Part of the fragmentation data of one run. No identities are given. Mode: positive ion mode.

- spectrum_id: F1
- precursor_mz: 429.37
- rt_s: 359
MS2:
107.086 [32]
109.101 [45]
135.117 [42]
147.117 [30]
157.101 [33]
159.117 [39]
253.195 [31]
393.351 [94]
411.362 [100]
429.368 [34]
$$$$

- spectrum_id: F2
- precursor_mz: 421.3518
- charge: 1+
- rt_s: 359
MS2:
111.117 [6]
133.086 [100]
151.096 [6]
177.112 [11]
195.122 [5]
239.148 [11]
$$$$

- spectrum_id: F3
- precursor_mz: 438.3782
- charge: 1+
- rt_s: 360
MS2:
111.117 [4]
133.086 [100]
151.096 [7]
177.112 [14]
195.122 [7]
239.148 [25]
$$$$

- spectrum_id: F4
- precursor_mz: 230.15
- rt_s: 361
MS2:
110.105 [7]
126.044 [22]
139.051 [100]
148.057 [10]
163.028 [18]
178.111 [14]
187.117 [20]
189.043 [14]
207.054 [31]
230.154 [65]
$$$$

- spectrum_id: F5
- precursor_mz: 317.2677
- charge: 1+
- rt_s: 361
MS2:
109.101 [100]
111.117 [25]
123.117 [44]
125.133 [8]
137.132 [20]
141.127 [4]
151.148 [15]
207.211 [18]
243.231 [8]
299.258 [52]
$$$$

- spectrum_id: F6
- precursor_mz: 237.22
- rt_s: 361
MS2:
107.086 [35]
109.101 [27]
111.081 [18]
121.101 [100]
123.117 [27]
135.117 [79]
137.132 [23]
149.132 [34]
219.210 [74]
237.221 [63]
$$$$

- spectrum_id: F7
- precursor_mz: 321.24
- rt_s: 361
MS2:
145.086 [55]
146.089 [40]
202.151 [3]
321.239 [100]
$$$$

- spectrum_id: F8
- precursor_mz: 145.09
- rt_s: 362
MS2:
103.956 [16]
121.966 [100]
122.019 [35]
$$$$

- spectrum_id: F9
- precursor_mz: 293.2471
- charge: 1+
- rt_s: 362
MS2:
107.086 [30]
109.101 [100]
121.101 [44]
123.117 [59]
135.117 [38]
137.132 [35]
149.132 [32]
159.117 [31]
173.132 [38]
243.210 [28]
$$$$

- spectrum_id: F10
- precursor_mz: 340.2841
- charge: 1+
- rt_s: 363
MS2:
109.101 [10]
111.117 [7]
133.101 [7]
142.159 [10]
245.226 [10]
263.236 [17]
280.263 [26]
298.273 [77]
322.273 [11]
340.284 [100]
$$$$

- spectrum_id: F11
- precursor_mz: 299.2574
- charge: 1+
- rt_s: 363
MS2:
107.086 [39]
109.101 [69]
111.117 [38]
123.117 [73]
133.101 [38]
141.127 [100]
147.117 [32]
155.143 [34]
161.132 [30]
245.226 [38]
$$$$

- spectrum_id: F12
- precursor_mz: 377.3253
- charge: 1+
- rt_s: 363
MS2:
107.070 [12]
133.086 [100]
151.096 [16]
177.112 [10]
195.122 [41]
$$$$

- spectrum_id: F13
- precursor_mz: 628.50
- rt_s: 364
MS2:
103.039 [4]
133.086 [43]
177.112 [9]
325.198 [100]
326.201 [100]
$$$$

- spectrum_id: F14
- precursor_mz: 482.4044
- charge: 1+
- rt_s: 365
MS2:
133.086 [100]
177.112 [22]
195.122 [4]
239.149 [5]
283.174 [12]
$$$$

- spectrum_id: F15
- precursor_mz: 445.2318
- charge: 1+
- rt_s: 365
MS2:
177.028 [7]
179.068 [29]
259.034 [43]
287.101 [11]
315.096 [64]
333.107 [23]
343.164 [21]
371.159 [13]
389.169 [61]
445.232 [100]
$$$$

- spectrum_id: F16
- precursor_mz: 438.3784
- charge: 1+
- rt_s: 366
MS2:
133.086 [100]
151.096 [6]
177.112 [13]
195.122 [7]
239.149 [26]
$$$$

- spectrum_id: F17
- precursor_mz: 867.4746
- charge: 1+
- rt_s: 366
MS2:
259.034 [8]
315.096 [16]
333.106 [5]
343.164 [4]
371.159 [6]
389.169 [23]
445.232 [100]
$$$$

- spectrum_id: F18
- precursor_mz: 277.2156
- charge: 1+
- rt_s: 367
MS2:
107.086 [18]
121.101 [53]
135.117 [68]
149.132 [39]
163.112 [18]
163.148 [25]
177.127 [34]
181.122 [20]
195.138 [53]
277.216 [100]
$$$$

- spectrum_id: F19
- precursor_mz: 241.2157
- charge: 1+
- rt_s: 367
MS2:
107.086 [62]
109.101 [54]
111.081 [31]
121.101 [74]
123.117 [34]
125.096 [38]
135.117 [100]
139.112 [37]
149.132 [95]
205.195 [76]
$$$$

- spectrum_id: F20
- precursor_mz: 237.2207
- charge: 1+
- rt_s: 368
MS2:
107.086 [26]
109.101 [24]
111.081 [18]
121.101 [100]
123.117 [23]
135.117 [75]
137.132 [18]
149.132 [30]
219.210 [60]
237.221 [47]
$$$$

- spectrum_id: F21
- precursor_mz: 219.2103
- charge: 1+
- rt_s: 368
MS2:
107.086 [31]
109.101 [14]
121.101 [100]
123.117 [10]
131.001 [12]
135.117 [63]
149.012 [19]
149.132 [26]
163.148 [13]
219.210 [82]
$$$$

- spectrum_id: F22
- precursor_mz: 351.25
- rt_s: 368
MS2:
107.070 [4]
133.086 [28]
134.090 [18]
151.096 [89]
152.100 [40]
351.251 [100]
$$$$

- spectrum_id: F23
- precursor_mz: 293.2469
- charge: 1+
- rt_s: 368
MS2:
107.086 [29]
109.101 [100]
121.101 [32]
123.117 [58]
131.086 [23]
135.117 [29]
137.132 [34]
149.132 [22]
173.132 [32]
243.210 [23]
$$$$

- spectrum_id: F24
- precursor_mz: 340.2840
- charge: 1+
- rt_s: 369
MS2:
109.101 [6]
133.101 [4]
142.159 [11]
172.133 [5]
245.226 [9]
263.237 [12]
280.263 [33]
298.273 [100]
322.273 [7]
340.284 [43]
$$$$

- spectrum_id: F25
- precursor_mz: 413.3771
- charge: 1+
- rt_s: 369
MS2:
105.070 [20]
133.101 [20]
147.117 [20]
159.117 [55]
161.132 [23]
173.132 [29]
213.163 [26]
255.210 [24]
395.367 [100]
413.377 [32]
$$$$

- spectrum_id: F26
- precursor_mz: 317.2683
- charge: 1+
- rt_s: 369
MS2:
109.101 [96]
111.117 [43]
123.117 [45]
125.132 [11]
137.132 [31]
151.148 [15]
207.210 [6]
243.232 [24]
299.257 [100]
$$$$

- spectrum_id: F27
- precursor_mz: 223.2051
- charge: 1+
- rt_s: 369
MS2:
107.086 [31]
109.101 [55]
111.081 [17]
121.101 [48]
123.117 [37]
135.117 [70]
149.132 [69]
163.148 [22]
205.195 [100]
223.205 [91]
$$$$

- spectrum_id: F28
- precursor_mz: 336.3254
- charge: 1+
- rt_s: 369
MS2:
109.101 [100]
121.101 [55]
123.117 [56]
133.101 [44]
135.117 [45]
147.117 [35]
161.132 [31]
301.288 [49]
313.145 [46]
319.299 [74]
$$$$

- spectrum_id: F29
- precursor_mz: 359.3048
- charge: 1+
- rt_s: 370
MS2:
107.086 [76]
109.101 [98]
121.101 [78]
147.117 [70]
149.132 [100]
163.148 [71]
175.148 [71]
189.164 [87]
299.273 [81]
316.299 [78]
$$$$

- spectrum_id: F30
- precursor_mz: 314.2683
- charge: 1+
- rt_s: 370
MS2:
109.101 [56]
121.101 [11]
123.117 [18]
135.117 [10]
137.133 [11]
183.174 [38]
233.226 [13]
251.236 [37]
279.231 [100]
297.241 [23]
$$$$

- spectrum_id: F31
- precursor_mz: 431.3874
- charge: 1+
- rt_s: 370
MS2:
105.070 [17]
133.101 [17]
147.117 [17]
159.117 [46]
173.132 [20]
187.148 [17]
201.164 [18]
213.163 [21]
395.367 [73]
413.377 [100]
$$$$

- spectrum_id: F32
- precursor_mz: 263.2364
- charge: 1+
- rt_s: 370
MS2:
109.101 [83]
121.101 [45]
123.117 [44]
133.101 [38]
147.116 [34]
161.132 [35]
163.148 [26]
165.163 [26]
245.226 [92]
263.236 [100]
$$$$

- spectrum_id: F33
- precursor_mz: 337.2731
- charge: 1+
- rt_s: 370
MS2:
107.086 [26]
109.101 [81]
121.101 [33]
123.117 [41]
133.101 [24]
135.117 [26]
147.117 [22]
161.132 [22]
263.236 [32]
337.273 [100]
$$$$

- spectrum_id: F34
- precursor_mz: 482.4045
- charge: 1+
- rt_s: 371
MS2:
133.086 [100]
177.112 [21]
195.123 [5]
239.149 [6]
283.175 [15]
$$$$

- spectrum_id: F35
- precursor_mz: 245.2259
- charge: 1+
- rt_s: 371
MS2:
119.086 [15]
121.101 [27]
133.101 [29]
135.117 [15]
147.117 [22]
149.132 [13]
161.132 [40]
163.148 [21]
175.148 [26]
245.226 [100]
$$$$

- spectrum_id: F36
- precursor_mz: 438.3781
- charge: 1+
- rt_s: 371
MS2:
133.086 [100]
151.096 [8]
177.112 [15]
195.122 [7]
239.148 [31]
$$$$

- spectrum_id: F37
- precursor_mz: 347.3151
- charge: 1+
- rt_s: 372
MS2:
107.071 [10]
109.101 [5]
133.086 [63]
151.096 [100]
$$$$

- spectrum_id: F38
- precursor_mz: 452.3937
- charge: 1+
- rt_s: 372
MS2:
133.086 [100]
151.097 [7]
177.112 [15]
195.123 [7]
239.149 [26]
$$$$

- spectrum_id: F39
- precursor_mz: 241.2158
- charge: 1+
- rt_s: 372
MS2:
107.086 [55]
109.101 [52]
121.101 [75]
123.117 [36]
125.096 [36]
135.117 [100]
139.112 [38]
149.132 [89]
163.148 [31]
205.195 [84]
$$$$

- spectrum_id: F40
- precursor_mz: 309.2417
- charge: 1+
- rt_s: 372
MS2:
107.086 [43]
109.101 [35]
119.086 [29]
121.101 [39]
133.101 [46]
135.117 [39]
147.117 [31]
149.132 [27]
161.132 [29]
277.216 [100]
$$$$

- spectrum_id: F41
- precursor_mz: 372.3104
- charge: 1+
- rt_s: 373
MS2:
109.101 [97]
121.101 [57]
123.117 [62]
133.101 [45]
161.132 [54]
163.148 [42]
175.148 [47]
245.226 [100]
263.236 [100]
337.273 [59]
$$$$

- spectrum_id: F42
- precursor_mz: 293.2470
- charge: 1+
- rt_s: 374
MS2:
107.086 [26]
109.101 [100]
121.101 [37]
123.117 [67]
135.117 [30]
137.132 [22]
149.132 [23]
159.117 [27]
173.132 [34]
293.247 [21]
$$$$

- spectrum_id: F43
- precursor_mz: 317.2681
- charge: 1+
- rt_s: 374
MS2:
109.101 [100]
111.117 [22]
123.117 [36]
125.133 [9]
137.133 [8]
202.853 [4]
225.221 [18]
243.231 [19]
292.132 [5]
299.257 [96]
$$$$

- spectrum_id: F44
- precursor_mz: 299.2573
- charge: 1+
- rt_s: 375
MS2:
109.101 [100]
111.117 [30]
123.117 [51]
133.101 [32]
135.117 [25]
147.117 [31]
161.132 [28]
189.164 [29]
245.226 [27]
299.259 [71]
$$$$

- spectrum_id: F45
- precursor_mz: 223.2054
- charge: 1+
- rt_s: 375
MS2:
107.086 [36]
109.101 [52]
121.101 [58]
123.117 [36]
135.117 [68]
149.023 [16]
149.132 [47]
163.148 [25]
205.195 [100]
223.205 [85]
$$$$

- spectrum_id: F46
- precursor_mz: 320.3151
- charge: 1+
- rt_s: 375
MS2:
107.071 [100]
145.085 [23]
243.210 [11]
261.223 [4]
279.163 [20]
297.173 [57]
$$$$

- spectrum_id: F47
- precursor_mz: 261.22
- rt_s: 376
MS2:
121.101 [14]
131.085 [18]
145.101 [15]
147.117 [11]
159.117 [13]
161.132 [13]
173.132 [17]
187.148 [12]
243.210 [100]
261.221 [54]
$$$$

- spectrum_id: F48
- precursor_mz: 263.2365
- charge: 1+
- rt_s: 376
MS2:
109.101 [98]
121.101 [45]
123.117 [46]
133.101 [50]
147.116 [36]
161.132 [38]
163.148 [26]
165.164 [29]
245.226 [100]
263.236 [100]
$$$$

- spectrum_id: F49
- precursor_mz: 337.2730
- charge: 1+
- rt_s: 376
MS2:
107.086 [21]
109.101 [65]
121.101 [30]
123.117 [40]
133.101 [23]
135.117 [20]
137.132 [21]
245.226 [22]
263.237 [46]
337.274 [100]
$$$$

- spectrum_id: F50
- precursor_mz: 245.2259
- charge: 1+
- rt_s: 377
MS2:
107.086 [14]
119.086 [18]
121.101 [31]
133.101 [27]
147.117 [24]
149.132 [15]
161.132 [41]
163.148 [22]
175.148 [26]
245.226 [100]
$$$$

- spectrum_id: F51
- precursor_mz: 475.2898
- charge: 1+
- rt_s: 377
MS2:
123.008 [14]
141.018 [56]
159.029 [56]
169.013 [76]
187.023 [100]
215.018 [21]
225.076 [7]
243.086 [5]
$$$$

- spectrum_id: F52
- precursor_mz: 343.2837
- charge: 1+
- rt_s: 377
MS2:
105.034 [25]
107.086 [33]
109.101 [35]
121.101 [100]
135.117 [88]
149.132 [44]
163.075 [33]
233.226 [65]
251.237 [36]
325.273 [38]
$$$$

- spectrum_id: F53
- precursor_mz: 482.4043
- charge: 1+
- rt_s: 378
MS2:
111.117 [4]
117.091 [5]
133.086 [100]
177.112 [21]
195.122 [4]
283.175 [6]
$$$$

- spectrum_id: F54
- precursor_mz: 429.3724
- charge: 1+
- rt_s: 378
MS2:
109.101 [47]
135.117 [36]
145.101 [33]
147.117 [43]
157.101 [42]
159.117 [36]
253.195 [41]
383.367 [33]
393.351 [100]
411.363 [58]
$$$$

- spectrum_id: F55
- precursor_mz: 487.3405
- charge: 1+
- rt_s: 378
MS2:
423.325 [32]
469.331 [100]
$$$$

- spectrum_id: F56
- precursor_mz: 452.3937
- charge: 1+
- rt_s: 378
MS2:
133.086 [100]
151.096 [8]
177.112 [14]
195.122 [7]
239.148 [28]
$$$$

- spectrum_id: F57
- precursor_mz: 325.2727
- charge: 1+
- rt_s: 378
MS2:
107.086 [19]
109.101 [55]
121.101 [35]
123.117 [30]
135.117 [34]
137.132 [14]
149.132 [15]
153.127 [21]
307.263 [22]
325.271 [100]
$$$$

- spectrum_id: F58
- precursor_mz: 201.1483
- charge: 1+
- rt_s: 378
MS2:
103.076 [12]
109.101 [32]
127.112 [67]
145.122 [39]
201.148 [100]
$$$$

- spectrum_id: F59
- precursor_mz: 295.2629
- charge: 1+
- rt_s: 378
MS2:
109.101 [60]
119.086 [33]
121.101 [39]
133.101 [52]
135.117 [36]
147.117 [42]
149.132 [38]
161.132 [40]
245.226 [100]
263.236 [50]
$$$$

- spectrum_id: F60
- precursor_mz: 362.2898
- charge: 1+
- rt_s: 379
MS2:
109.101 [9]
127.112 [37]
145.122 [10]
173.117 [9]
201.148 [100]
229.180 [9]
327.252 [16]
$$$$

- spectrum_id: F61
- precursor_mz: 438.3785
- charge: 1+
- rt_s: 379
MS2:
133.086 [100]
151.097 [7]
177.112 [14]
180.989 [7]
195.123 [7]
239.149 [17]
$$$$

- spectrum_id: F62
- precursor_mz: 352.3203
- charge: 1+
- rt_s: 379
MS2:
109.101 [100]
121.101 [22]
123.117 [57]
127.112 [23]
135.117 [19]
137.132 [22]
141.127 [13]
161.132 [14]
317.284 [21]
335.294 [64]
$$$$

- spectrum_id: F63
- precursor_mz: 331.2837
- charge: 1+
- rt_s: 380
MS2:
109.101 [100]
111.117 [14]
123.117 [38]
137.132 [12]
151.148 [9]
165.163 [8]
221.226 [18]
257.246 [6]
313.274 [34]
$$$$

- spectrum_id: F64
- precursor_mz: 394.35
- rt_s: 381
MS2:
107.071 [9]
133.086 [100]
147.117 [5]
151.096 [19]
177.112 [13]
195.122 [52]
$$$$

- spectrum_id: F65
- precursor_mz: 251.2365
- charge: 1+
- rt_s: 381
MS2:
107.086 [29]
109.101 [39]
111.081 [21]
111.117 [20]
121.101 [100]
123.117 [20]
135.117 [87]
149.132 [37]
233.226 [72]
251.237 [89]
$$$$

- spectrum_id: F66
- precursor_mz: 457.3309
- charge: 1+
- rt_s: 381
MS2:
107.086 [26]
109.065 [42]
109.101 [35]
121.101 [25]
123.117 [23]
133.101 [23]
135.044 [100]
135.117 [31]
147.117 [36]
153.054 [29]
$$$$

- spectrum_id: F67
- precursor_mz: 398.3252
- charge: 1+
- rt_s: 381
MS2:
100.076 [18]
140.070 [22]
252.268 [14]
264.268 [65]
265.252 [45]
282.279 [36]
300.289 [25]
362.305 [57]
380.315 [100]
398.326 [37]
$$$$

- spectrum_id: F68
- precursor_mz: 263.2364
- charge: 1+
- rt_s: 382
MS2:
109.101 [54]
119.086 [24]
121.101 [32]
123.117 [30]
133.101 [41]
135.117 [23]
147.117 [30]
161.132 [31]
245.226 [88]
263.236 [100]
$$$$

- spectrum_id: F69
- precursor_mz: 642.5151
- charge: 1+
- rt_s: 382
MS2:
111.117 [4]
117.091 [10]
131.070 [4]
133.086 [100]
177.112 [19]
$$$$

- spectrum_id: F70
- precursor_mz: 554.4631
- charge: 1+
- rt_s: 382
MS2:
117.091 [4]
133.086 [100]
177.112 [22]
$$$$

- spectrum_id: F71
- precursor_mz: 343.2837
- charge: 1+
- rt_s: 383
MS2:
107.086 [35]
109.101 [36]
121.101 [100]
123.117 [21]
135.117 [82]
149.132 [40]
163.148 [19]
233.226 [62]
251.236 [36]
325.273 [35]
$$$$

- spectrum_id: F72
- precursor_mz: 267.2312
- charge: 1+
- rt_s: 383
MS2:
109.101 [56]
119.086 [32]
121.101 [34]
123.117 [32]
133.101 [50]
135.117 [36]
147.117 [45]
161.132 [42]
231.210 [100]
249.221 [47]
$$$$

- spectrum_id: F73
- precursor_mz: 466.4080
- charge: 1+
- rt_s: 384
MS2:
111.117 [4]
133.086 [100]
151.096 [9]
177.112 [15]
195.123 [7]
239.148 [33]
$$$$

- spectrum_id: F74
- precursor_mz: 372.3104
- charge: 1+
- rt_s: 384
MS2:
109.101 [81]
119.086 [32]
121.101 [53]
123.117 [49]
133.101 [58]
147.116 [37]
161.132 [59]
163.148 [31]
245.226 [100]
263.237 [42]
$$$$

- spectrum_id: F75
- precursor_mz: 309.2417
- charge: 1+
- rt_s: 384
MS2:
105.070 [24]
107.086 [46]
109.101 [22]
125.096 [38]
133.101 [34]
135.117 [29]
147.117 [30]
151.112 [78]
161.132 [36]
277.216 [100]
$$$$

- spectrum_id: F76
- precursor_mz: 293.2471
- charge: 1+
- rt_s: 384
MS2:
107.086 [64]
109.101 [24]
121.101 [55]
131.085 [38]
135.080 [62]
135.117 [28]
149.096 [88]
219.210 [100]
243.210 [45]
261.221 [86]
$$$$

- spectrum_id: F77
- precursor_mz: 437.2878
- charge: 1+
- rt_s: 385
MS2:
107.085 [5]
109.102 [8]
181.083 [100]
183.173 [4]
237.144 [5]
257.211 [47]
437.286 [81]
$$$$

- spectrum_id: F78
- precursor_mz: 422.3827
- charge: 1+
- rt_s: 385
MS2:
107.071 [8]
133.086 [94]
151.096 [17]
177.111 [19]
195.122 [100]
405.356 [8]
$$$$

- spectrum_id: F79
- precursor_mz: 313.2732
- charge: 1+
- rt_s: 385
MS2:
103.076 [8]
109.101 [32]
111.117 [4]
117.091 [3]
123.117 [14]
137.132 [5]
165.164 [2]
239.236 [5]
257.247 [17]
313.273 [100]
$$$$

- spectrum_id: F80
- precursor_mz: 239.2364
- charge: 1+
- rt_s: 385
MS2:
105.034 [9]
109.101 [100]
123.117 [38]
133.101 [4]
163.075 [8]
189.164 [11]
$$$$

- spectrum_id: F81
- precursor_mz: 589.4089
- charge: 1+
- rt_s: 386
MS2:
133.086 [12]
335.255 [21]
409.346 [100]
$$$$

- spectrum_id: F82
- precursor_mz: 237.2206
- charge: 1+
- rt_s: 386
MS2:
107.086 [77]
109.101 [50]
121.101 [68]
123.117 [36]
135.117 [78]
137.132 [22]
149.132 [59]
163.148 [38]
219.210 [100]
237.221 [100]
$$$$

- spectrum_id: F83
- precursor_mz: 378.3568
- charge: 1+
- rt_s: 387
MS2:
133.086 [28]
151.096 [100]
158.996 [8]
177.007 [5]
$$$$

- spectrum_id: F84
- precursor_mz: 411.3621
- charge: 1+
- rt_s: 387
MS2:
109.101 [13]
135.117 [8]
145.101 [8]
157.101 [19]
159.117 [13]
171.117 [7]
211.148 [10]
253.195 [11]
393.351 [51]
411.360 [100]
$$$$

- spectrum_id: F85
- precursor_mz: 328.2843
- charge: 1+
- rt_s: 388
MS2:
107.086 [48]
109.101 [99]
123.117 [53]
125.096 [100]
153.091 [27]
197.190 [26]
265.253 [26]
279.231 [44]
284.294 [33]
293.247 [78]
$$$$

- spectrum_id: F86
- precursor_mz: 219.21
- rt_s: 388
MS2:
107.086 [31]
109.101 [17]
121.101 [55]
123.117 [14]
135.117 [59]
137.132 [11]
149.132 [48]
163.148 [33]
177.163 [12]
219.210 [100]
$$$$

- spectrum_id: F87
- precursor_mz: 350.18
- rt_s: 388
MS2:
243.068 [5]
305.119 [9]
307.135 [65]
309.150 [69]
325.145 [15]
327.161 [100]
$$$$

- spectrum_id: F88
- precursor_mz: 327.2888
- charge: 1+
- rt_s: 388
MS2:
109.101 [100]
111.117 [58]
121.101 [26]
123.117 [49]
133.101 [19]
135.117 [26]
137.132 [27]
147.117 [19]
149.132 [19]
291.267 [24]
$$$$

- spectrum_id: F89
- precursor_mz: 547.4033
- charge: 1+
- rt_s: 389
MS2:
267.119 [8]
293.178 [38]
311.189 [100]
319.224 [10]
329.200 [18]
375.249 [4]
$$$$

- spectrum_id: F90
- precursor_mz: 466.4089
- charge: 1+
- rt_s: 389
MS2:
133.086 [100]
140.068 [5]
151.096 [10]
177.112 [17]
195.122 [8]
239.148 [30]
385.310 [5]
403.322 [6]
413.303 [7]
$$$$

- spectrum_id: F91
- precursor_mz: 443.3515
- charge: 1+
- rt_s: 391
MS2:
145.101 [54]
183.117 [45]
185.132 [63]
197.132 [54]
199.148 [75]
225.163 [45]
239.179 [100]
379.336 [84]
425.341 [44]
443.352 [65]
$$$$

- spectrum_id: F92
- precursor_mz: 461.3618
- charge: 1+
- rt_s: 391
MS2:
145.101 [34]
153.091 [55]
185.132 [33]
197.132 [34]
199.148 [57]
239.179 [62]
285.185 [48]
379.336 [100]
397.347 [42]
425.341 [73]
$$$$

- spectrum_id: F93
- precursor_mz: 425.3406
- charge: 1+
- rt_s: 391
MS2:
109.101 [50]
133.101 [44]
145.101 [46]
185.132 [58]
197.132 [51]
199.148 [61]
239.179 [81]
285.184 [44]
379.336 [100]
425.346 [63]
$$$$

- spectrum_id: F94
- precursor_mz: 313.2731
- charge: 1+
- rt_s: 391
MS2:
103.075 [6]
109.101 [25]
111.117 [3]
117.091 [4]
123.117 [12]
137.133 [6]
165.163 [2]
239.237 [5]
257.247 [16]
313.273 [100]
$$$$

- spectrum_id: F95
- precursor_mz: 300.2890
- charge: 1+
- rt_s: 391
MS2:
100.076 [40]
107.086 [39]
109.101 [50]
111.081 [47]
111.117 [100]
114.091 [46]
121.101 [57]
135.117 [61]
149.132 [44]
282.279 [42]
$$$$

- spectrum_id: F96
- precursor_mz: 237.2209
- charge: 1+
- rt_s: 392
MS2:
107.086 [34]
109.101 [43]
121.101 [59]
123.117 [34]
135.117 [74]
137.132 [28]
149.132 [58]
163.148 [32]
219.210 [100]
237.221 [87]
$$$$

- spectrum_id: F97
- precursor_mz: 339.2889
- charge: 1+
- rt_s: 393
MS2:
107.086 [24]
109.101 [45]
111.117 [18]
121.101 [53]
123.117 [18]
135.117 [45]
149.132 [22]
247.242 [12]
265.252 [18]
339.288 [100]
$$$$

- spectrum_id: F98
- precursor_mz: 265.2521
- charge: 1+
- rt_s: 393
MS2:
107.086 [29]
109.101 [49]
111.081 [15]
111.117 [20]
121.101 [91]
123.117 [21]
135.117 [79]
149.132 [35]
247.241 [58]
265.252 [100]
$$$$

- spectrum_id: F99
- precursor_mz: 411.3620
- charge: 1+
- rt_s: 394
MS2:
109.101 [20]
157.101 [14]
159.117 [18]
253.195 [8]
327.078 [18]
335.166 [10]
337.182 [11]
355.192 [12]
393.351 [40]
411.361 [100]
$$$$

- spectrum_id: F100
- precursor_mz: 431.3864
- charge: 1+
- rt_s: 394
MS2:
107.086 [38]
109.101 [37]
133.101 [35]
145.101 [40]
147.117 [61]
159.117 [44]
161.132 [38]
241.195 [35]
255.210 [42]
395.367 [100]
$$$$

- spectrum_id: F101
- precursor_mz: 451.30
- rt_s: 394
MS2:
109.102 [3]
180.990 [5]
187.147 [2]
195.099 [30]
251.125 [9]
257.211 [13]
369.297 [14]
371.303 [7]
387.323 [2]
451.302 [100]
$$$$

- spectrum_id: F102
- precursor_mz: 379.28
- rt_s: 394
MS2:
293.119 [17]
295.135 [61]
297.150 [13]
311.129 [4]
313.146 [37]
315.161 [100]
333.172 [68]
351.181 [6]
379.282 [34]
$$$$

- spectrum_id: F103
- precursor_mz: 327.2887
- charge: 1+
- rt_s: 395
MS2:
109.101 [100]
111.117 [69]
119.086 [37]
121.101 [96]
123.117 [65]
133.101 [53]
137.132 [47]
147.116 [38]
155.143 [81]
271.098 [54]
$$$$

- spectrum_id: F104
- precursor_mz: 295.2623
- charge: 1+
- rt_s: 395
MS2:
107.086 [31]
109.101 [53]
119.086 [42]
121.101 [42]
133.101 [63]
135.117 [31]
147.117 [41]
161.132 [43]
245.226 [100]
263.237 [52]
$$$$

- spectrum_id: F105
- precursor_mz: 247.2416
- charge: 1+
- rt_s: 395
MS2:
107.086 [29]
109.101 [21]
121.101 [100]
123.117 [9]
124.087 [27]
135.117 [72]
149.132 [32]
163.148 [12]
165.163 [8]
247.242 [82]
$$$$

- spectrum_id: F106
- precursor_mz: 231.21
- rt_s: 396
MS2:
107.086 [8]
109.101 [14]
121.101 [17]
123.117 [9]
135.117 [15]
147.117 [10]
149.132 [19]
161.132 [21]
175.148 [22]
231.210 [100]
$$$$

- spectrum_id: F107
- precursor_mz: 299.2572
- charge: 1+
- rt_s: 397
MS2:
107.086 [35]
109.101 [100]
111.117 [43]
119.086 [50]
121.101 [38]
123.117 [48]
133.101 [66]
147.117 [54]
161.132 [38]
245.226 [36]
$$$$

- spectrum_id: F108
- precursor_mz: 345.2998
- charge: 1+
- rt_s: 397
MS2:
109.101 [100]
111.117 [20]
123.117 [42]
137.132 [16]
151.148 [8]
165.163 [5]
179.179 [5]
235.241 [13]
271.262 [6]
327.289 [47]
$$$$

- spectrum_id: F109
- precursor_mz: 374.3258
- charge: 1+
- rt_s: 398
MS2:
107.086 [20]
109.101 [40]
111.117 [20]
121.101 [70]
135.117 [73]
149.132 [38]
163.148 [18]
247.241 [78]
265.252 [97]
339.289 [100]
$$$$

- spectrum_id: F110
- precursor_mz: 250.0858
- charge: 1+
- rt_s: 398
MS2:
105.034 [21]
204.080 [22]
232.075 [100]
250.086 [17]
$$$$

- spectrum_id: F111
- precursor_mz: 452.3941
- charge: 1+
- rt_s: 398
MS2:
111.117 [5]
133.086 [100]
151.096 [7]
177.112 [14]
195.122 [7]
239.148 [13]
$$$$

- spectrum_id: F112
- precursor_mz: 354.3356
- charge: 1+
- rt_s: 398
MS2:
109.101 [34]
111.117 [38]
116.071 [100]
121.101 [18]
123.117 [20]
135.117 [18]
147.117 [15]
155.143 [23]
175.148 [16]
301.288 [16]
$$$$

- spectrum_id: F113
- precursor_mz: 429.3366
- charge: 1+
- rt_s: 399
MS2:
107.086 [32]
109.101 [38]
121.101 [50]
133.101 [29]
135.117 [31]
147.117 [28]
181.122 [31]
199.132 [29]
289.215 [100]
411.317 [37]
$$$$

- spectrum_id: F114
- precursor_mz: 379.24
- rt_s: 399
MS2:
232.075 [100]
240.878 [4]
250.085 [53]
$$$$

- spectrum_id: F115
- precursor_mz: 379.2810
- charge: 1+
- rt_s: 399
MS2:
232.075 [17]
250.086 [12]
379.281 [100]
$$$$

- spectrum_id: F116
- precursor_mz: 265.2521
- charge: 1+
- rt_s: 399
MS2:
107.086 [27]
109.101 [47]
111.081 [16]
111.117 [23]
121.101 [100]
123.117 [22]
135.117 [93]
149.132 [36]
247.242 [67]
265.252 [93]
$$$$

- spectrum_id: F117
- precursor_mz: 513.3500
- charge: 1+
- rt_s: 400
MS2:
397.271 [100]
411.287 [5]
439.281 [13]
455.312 [26]
513.356 [26]
$$$$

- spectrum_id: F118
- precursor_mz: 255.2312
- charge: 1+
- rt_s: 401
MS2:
107.086 [66]
109.101 [50]
111.117 [33]
121.101 [90]
125.096 [43]
135.117 [100]
139.112 [39]
149.132 [95]
163.148 [66]
219.210 [86]
$$$$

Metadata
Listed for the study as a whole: Homo sapiens, Felis catus
MS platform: qExactive
Preparation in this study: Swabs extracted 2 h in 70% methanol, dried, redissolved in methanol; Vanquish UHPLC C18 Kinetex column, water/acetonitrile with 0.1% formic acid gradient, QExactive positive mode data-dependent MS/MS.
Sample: method: C18 reversed phase, positive mode, QExactive, data-dependent MS/MS; extract: 70% methanol swab extract
Data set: Fermentation Festival Samples GNPS
Accession: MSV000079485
